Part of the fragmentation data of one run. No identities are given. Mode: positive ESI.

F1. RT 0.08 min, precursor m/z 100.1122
53.040 4; 55.055 100; 83.084 72; 100.109 67.

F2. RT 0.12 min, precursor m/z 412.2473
55.059 5; 83.087 11; 88.114 5; 100.114 100; 325.291 5; 351.936 6; 412.245 98.

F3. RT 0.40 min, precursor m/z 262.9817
82.996 14; 101.004 31; 101.945 14; 104.988 100; 105.023 3; 128.947 7; 132.133 9; 142.970 3; 143.015 23; 143.048 28; 180.971 12; 203.027 14; 203.069 15; 203.104 30; 204.940 16.

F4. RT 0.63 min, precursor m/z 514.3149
83.088 2; 100.114 14; 119.086 6; 135.080 1; 281.139 1; 415.209 11; 514.315 100.

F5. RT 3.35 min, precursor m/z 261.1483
96.957 2; 98.976 100; 99.981 25; 139.002 4; 140.002 22; 141.005 20; 142.035 2; 150.068 2; 158.998 17; 159.033 20; 159.907 3; 159.971 2; 159.998 15; 160.037 17; 200.022 2; 201.024 8; 201.045 2; 201.062 14; 220.057 4; 220.096 4; 244.117 3.

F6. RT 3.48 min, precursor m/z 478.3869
88.077 22; 88.114 88; 478.385 100.

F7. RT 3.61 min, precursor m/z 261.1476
54.987 3; 98.976 100; 99.013 4; 99.980 27; 140.002 25; 141.006 18; 141.041 2; 158.996 19; 159.033 20; 160.000 13; 160.036 26; 201.026 10; 201.063 16; 219.123 2; 220.055 3; 220.100 2; 244.117 3; 244.125 3.

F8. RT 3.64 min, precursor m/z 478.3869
88.077 21; 88.113 85; 478.385 100.

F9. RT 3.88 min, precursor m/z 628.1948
73.049 2; 207.031 8; 223.063 22; 241.075 2; 266.999 20; 281.051 19; 297.082 7; 341.017 18; 355.069 90; 371.101 100; 389.109 3; 429.088 15; 445.120 28; 593.154 8; 611.167 5; 628.191 70.

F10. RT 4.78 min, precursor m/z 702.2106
147.069 1; 149.044 2; 207.032 3; 223.065 12; 266.998 10; 281.050 18; 297.082 7; 315.094 3; 341.018 23; 355.070 59; 371.099 46; 429.088 33; 445.119 33; 503.114 2; 519.131 2; 667.174 10; 702.210 100.

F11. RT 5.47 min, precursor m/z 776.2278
147.065 1; 149.044 1; 207.030 1; 221.085 1; 223.063 5; 266.998 5; 281.051 14; 297.081 5; 341.017 13; 355.069 32; 371.101 31; 389.111 2; 415.037 2; 429.088 17; 445.118 18; 503.106 12; 519.137 4; 725.161 1; 741.193 12; 776.225 100.

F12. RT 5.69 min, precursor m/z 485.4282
59.063 34; 88.113 2; 100.116 7; 172.979 9; 425.071 2; 485.429 100.

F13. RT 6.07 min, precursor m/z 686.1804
207.033 3; 223.063 10; 267.000 6; 281.051 23; 297.083 7; 341.015 4; 355.070 59; 371.100 31; 373.074 2; 429.087 13; 431.094 3; 669.151 1; 669.164 1; 686.187 100.

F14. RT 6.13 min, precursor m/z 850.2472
207.033 1; 221.077 2; 223.062 3; 267.000 4; 281.050 10; 297.085 3; 326.967 2; 341.018 10; 355.069 39; 371.100 28; 415.035 2; 429.090 13; 445.123 15; 463.135 1; 503.107 5; 519.145 4; 577.123 2; 667.171 1; 815.213 12; 815.262 1; 847.532 1; 850.249 100.

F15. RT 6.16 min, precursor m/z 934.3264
83.088 1; 100.111 11; 805.456 3; 842.168 1; 851.242 9; 903.280 3; 934.322 100.

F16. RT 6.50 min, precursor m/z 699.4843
120.966 1; 429.239 1; 579.533 20; 601.515 27; 699.491 100.

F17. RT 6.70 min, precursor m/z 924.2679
73.051 1; 207.031 1; 221.080 1; 223.063 2; 266.999 3; 281.050 5; 295.101 1; 297.085 2; 341.018 7; 355.069 23; 371.100 23; 415.032 1; 429.089 20; 445.119 15; 463.133 1; 503.108 3; 519.139 3; 577.119 1; 593.159 1; 651.151 1; 889.229 14; 924.267 100.

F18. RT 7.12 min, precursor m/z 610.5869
59.064 13; 74.099 1; 88.118 1; 100.117 1; 181.119 1; 264.285 1; 266.989 2; 281.035 1; 282.285 4; 311.307 2; 355.064 1; 355.080 1; 537.528 6; 610.587 100.

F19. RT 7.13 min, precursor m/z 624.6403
88.113 22; 100.115 1; 281.293 5; 282.280 9; 299.303 3; 537.306 4; 537.533 53; 561.555 2; 607.394 6; 622.578 1; 624.640 100.

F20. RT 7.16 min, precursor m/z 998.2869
207.031 1; 221.085 1; 223.064 1; 266.999 1; 281.051 5; 297.081 1; 341.018 5; 355.070 16; 371.101 18; 415.038 1; 429.088 14; 445.118 12; 503.107 7; 519.136 3; 577.119 1; 593.157 1; 741.193 1; 963.246 12; 998.286 100.

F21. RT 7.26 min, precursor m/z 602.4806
70.066 2; 88.076 54; 88.113 100.

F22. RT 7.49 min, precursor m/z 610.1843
73.048 1; 147.065 2; 221.083 8; 267.000 8; 281.051 10; 326.963 1; 355.069 44; 371.101 2; 400.984 5; 415.036 3; 489.049 1; 577.122 2; 610.182 100.

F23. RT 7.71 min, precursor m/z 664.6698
281.295 6; 282.279 9; 299.305 7; 309.325 6; 310.310 10; 327.336 6; 377.256 7; 383.142 3; 439.200 4; 440.205 5; 495.267 8; 496.268 22; 551.326 5; 552.332 21; 565.564 100; 607.389 4; 608.393 37; 629.533 47; 646.565 6; 647.434 3; 647.541 8; 664.668 61.

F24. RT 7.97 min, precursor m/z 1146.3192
221.084 1; 223.064 1; 266.999 1; 281.051 3; 297.080 1; 341.016 3; 355.070 12; 371.101 12; 415.038 1; 429.088 11; 445.119 9; 503.107 4; 519.137 2; 577.124 1; 651.143 1; 741.189 1; 1095.263 1; 1111.285 11; 1146.322 100.

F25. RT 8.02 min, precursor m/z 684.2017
73.048 1; 147.065 1; 207.031 3; 221.083 5; 266.998 2; 281.050 3; 295.104 1; 341.017 17; 355.068 11; 400.982 2; 415.030 1; 429.088 27; 445.116 1; 475.006 1; 489.050 1; 684.200 100.

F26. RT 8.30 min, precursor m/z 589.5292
59.063 26; 74.096 1; 589.528 100.

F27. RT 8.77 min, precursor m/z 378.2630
100.113 14; 201.046 10; 255.977 3; 256.964 10; 257.967 13; 279.093 100; 318.024 3; 378.264 23.

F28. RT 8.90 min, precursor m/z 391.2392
71.088 3; 113.133 2; 121.029 2; 149.023 100; 167.034 12; 261.149 2; 279.159 7.

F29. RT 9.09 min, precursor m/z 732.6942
88.113 13; 183.211 1; 184.074 1; 281.189 1; 463.392 1; 547.334 2; 645.593 3; 715.520 1; 732.697 100.

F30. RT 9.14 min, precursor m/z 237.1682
54.989 4; 88.114 11; 98.977 95; 113.952 5; 116.930 4; 150.061 4; 153.067 10; 154.098 6; 154.977 6; 157.054 4; 158.997 44; 159.034 57; 159.068 5; 160.069 7; 177.091 6; 195.067 4; 195.076 6; 195.120 22; 195.954 25; 219.056 17; 219.091 11; 237.169 100.

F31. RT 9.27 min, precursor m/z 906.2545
207.032 1; 221.084 3; 266.999 1; 281.052 4; 295.102 1; 341.018 5; 355.069 12; 369.121 1; 400.984 1; 415.036 1; 429.088 18; 503.106 2; 577.121 1; 889.228 1; 906.254 100.

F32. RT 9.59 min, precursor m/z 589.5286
59.063 24; 74.098 3; 75.100 1; 198.151 1; 199.134 2; 413.274 5; 469.212 5; 490.273 4; 502.234 4; 502.291 5; 502.304 4; 506.259 4; 511.036 3; 529.209 8; 529.269 7; 554.345 9; 572.339 4; 572.385 1; 589.525 100.

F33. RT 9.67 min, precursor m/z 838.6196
521.258 3; 549.295 1; 761.505 36; 773.539 27; 791.548 25; 803.589 3; 821.597 3; 838.623 100.

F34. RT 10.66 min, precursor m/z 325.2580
84.082 9; 88.114 100; 100.111 6; 127.087 7; 181.059 11; 182.130 6; 196.141 9; 208.170 8; 223.106 21; 224.104 12; 224.143 7; 224.174 13; 238.156 21; 242.150 5; 242.187 14; 264.894 6; 264.987 24; 265.168 7; 283.149 10; 283.183 11; 307.213 11; 308.264 10.

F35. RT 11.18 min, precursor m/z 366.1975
88.078 2; 88.114 40; 201.047 12; 223.108 5; 263.017 2; 279.093 100; 282.182 2; 296.918 2; 324.198 2; 331.955 2; 366.201 34.

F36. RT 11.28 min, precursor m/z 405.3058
88.114 20; 100.114 11; 128.952 13; 138.028 10; 149.022 30; 218.953 10; 222.121 12; 222.909 12; 239.153 11; 240.918 30; 300.888 10; 300.957 14; 322.186 26; 322.221 42; 326.955 22; 327.953 40; 344.899 15; 344.960 13; 344.980 19; 360.997 13; 363.159 11; 405.306 100.

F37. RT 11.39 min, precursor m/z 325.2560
84.082 10; 88.114 100; 127.087 8; 155.079 5; 181.060 5; 196.107 4; 196.145 6; 222.974 6; 223.109 19; 224.108 4; 224.138 4; 238.154 23; 241.119 4; 242.147 4; 242.187 13; 264.947 5; 264.987 15; 265.034 5; 266.183 6; 283.175 10; 308.151 4; 308.166 4.

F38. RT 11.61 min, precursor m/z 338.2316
55.058 6; 83.087 9; 84.083 21; 88.114 34; 100.114 100; 101.061 5; 153.035 9; 195.075 10; 196.115 5; 211.133 6; 212.137 13; 237.119 6; 239.141 34; 239.159 9; 254.151 9; 254.187 10; 255.143 29; 277.956 20; 279.133 5; 280.094 7; 296.162 13; 296.196 24.

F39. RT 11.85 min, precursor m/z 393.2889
71.088 3; 100.113 6; 149.023 70; 150.027 62; 151.028 37; 167.033 8; 168.037 8; 169.039 5; 272.946 4; 280.159 5; 281.165 7; 286.890 3; 287.893 5; 297.916 12; 310.151 5; 310.182 5; 315.011 5; 315.927 9; 332.956 10; 333.022 11; 349.010 4; 393.293 100.

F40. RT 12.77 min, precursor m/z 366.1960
88.114 37; 201.047 12; 223.108 5; 263.019 3; 279.094 100; 282.180 2; 283.170 2; 331.953 3; 366.200 37.

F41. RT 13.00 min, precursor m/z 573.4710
59.063 18; 261.110 3; 513.177 8; 573.464 100.

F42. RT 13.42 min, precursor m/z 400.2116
74.099 11; 88.077 30; 88.114 100; 100.115 5; 128.952 5; 220.919 2; 227.062 2; 271.149 3; 279.930 5; 295.964 6; 339.919 4; 339.975 6; 383.228 7; 383.278 3; 400.212 38.

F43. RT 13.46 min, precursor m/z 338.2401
83.087 9; 84.083 15; 88.114 25; 100.113 100; 104.996 4; 170.087 4; 195.077 5; 197.097 4; 212.141 4; 237.124 12; 238.154 5; 239.142 48; 254.184 8; 255.130 7; 255.150 14; 255.177 7; 277.954 11; 279.096 5; 296.160 5; 296.200 18; 320.203 5; 321.144 4.

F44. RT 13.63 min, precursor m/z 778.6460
116.144 7; 193.016 3; 209.012 2; 221.048 17; 237.042 3; 461.295 6; 473.328 24; 489.328 3; 713.571 2; 725.609 9; 743.619 85; 760.641 3; 761.629 8; 778.653 100.

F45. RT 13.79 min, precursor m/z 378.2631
83.087 2; 84.084 2; 88.113 2; 100.113 19; 201.046 11; 255.987 2; 256.963 9; 257.968 6; 279.093 100; 295.177 5; 297.011 3; 378.261 27.

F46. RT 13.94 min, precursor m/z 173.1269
54.941 11; 69.964 20; 71.942 17; 88.075 10; 88.110 3; 89.035 19; 90.979 6; 104.991 11; 112.968 12; 113.951 100; 131.083 49; 131.961 5; 154.977 73; 173.129 40.

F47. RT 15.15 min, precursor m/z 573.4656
59.063 24; 100.114 1; 183.185 1; 415.275 2; 437.210 2; 573.466 100.

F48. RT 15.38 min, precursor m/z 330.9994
91.055 15; 92.061 5; 98.985 88; 104.995 10; 128.954 5; 149.023 13; 150.025 8; 174.991 19; 176.987 32; 205.084 6; 206.096 7; 248.970 7; 252.998 30; 254.996 21; 262.979 25; 271.940 3; 314.144 33; 331.003 100.

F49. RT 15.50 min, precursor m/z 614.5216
83.086 1; 100.113 22; 238.969 1; 252.983 1; 267.003 2; 281.013 5; 295.031 1; 309.045 2; 549.321 1; 563.341 7; 579.370 6; 579.537 1; 597.386 2; 597.432 1; 597.455 3; 614.515 100.

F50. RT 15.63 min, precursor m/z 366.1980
88.077 2; 88.114 40; 181.061 2; 201.047 11; 223.106 3; 279.093 100; 282.182 2; 331.250 3; 348.980 3; 366.200 38.

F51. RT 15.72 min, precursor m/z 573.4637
59.063 21; 183.187 1; 253.987 1; 455.232 4; 513.163 1; 573.466 100.

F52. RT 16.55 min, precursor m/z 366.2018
88.077 3; 88.113 37; 100.114 3; 201.046 11; 223.108 4; 263.017 2; 279.093 100; 282.183 3; 283.178 3; 296.913 2; 324.192 5; 366.200 31.

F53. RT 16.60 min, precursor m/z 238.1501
84.083 37; 85.041 10; 88.074 8; 88.113 43; 95.026 9; 109.041 7; 112.051 23; 113.035 5; 117.992 7; 127.051 5; 127.086 6; 137.035 12; 137.071 10; 154.059 20; 154.097 27; 155.080 10; 155.116 8; 178.017 7; 179.081 15; 196.110 58; 196.144 100; 221.152 29.

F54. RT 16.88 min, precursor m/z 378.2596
83.087 2; 84.082 2; 100.113 20; 201.046 11; 255.980 2; 256.963 13; 257.968 15; 279.093 100; 295.179 5; 297.012 3; 317.902 2; 317.964 5; 378.260 31.

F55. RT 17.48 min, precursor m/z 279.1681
54.988 3; 88.113 6; 98.976 100; 121.029 3; 149.023 59; 158.013 5; 158.996 54; 159.033 64; 173.052 4; 201.046 40; 205.087 7; 219.018 4; 219.054 24; 219.090 17.

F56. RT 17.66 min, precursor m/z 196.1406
54.940 3; 69.963 12; 71.943 9; 112.052 17; 113.951 100; 137.108 7; 141.954 2; 154.098 20; 154.977 95; 179.107 4; 196.144 57.

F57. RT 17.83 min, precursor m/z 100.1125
53.041 5; 55.058 100; 83.088 69; 100.114 56.

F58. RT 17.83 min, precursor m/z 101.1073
54.047 3; 55.058 15; 56.060 25; 56.084 2; 59.062 19; 59.072 3; 60.048 1; 83.087 2; 84.090 31; 101.110 100.

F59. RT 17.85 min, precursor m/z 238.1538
83.067 4; 84.081 21; 88.114 41; 93.073 4; 109.037 9; 112.052 11; 113.032 4; 125.068 5; 136.923 9; 137.071 17; 152.074 4; 154.063 19; 154.096 8; 155.080 9; 155.114 9; 177.950 5; 179.085 5; 196.096 5; 196.115 14; 196.147 38; 221.140 16; 238.155 100.

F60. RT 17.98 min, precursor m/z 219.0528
54.989 7; 56.967 2; 98.977 100; 158.996 23; 159.033 38; 203.140 2; 219.053 3.

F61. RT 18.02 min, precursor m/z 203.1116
83.000 72; 101.010 71; 101.976 12; 128.952 11; 143.018 23; 143.055 100; 151.078 12; 161.064 6; 162.034 6; 203.113 7.

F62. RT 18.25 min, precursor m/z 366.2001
84.083 3; 88.079 7; 88.113 19; 100.112 8; 181.060 3; 200.013 7; 201.047 19; 223.071 3; 223.108 8; 245.985 4; 264.139 3; 265.131 3; 265.167 5; 267.148 3; 267.180 4; 279.092 100; 282.112 3; 282.191 8; 306.028 5; 306.050 3; 331.949 3; 366.205 50.

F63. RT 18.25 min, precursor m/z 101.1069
55.058 46; 56.061 85; 59.064 45; 82.077 4; 83.086 12; 84.091 100.

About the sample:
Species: Homo sapiens
Sample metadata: method: reversed-phase LC-MS, positive mode, QTOF; treatment: rest; clinical group: healthy control; material: plasma
Data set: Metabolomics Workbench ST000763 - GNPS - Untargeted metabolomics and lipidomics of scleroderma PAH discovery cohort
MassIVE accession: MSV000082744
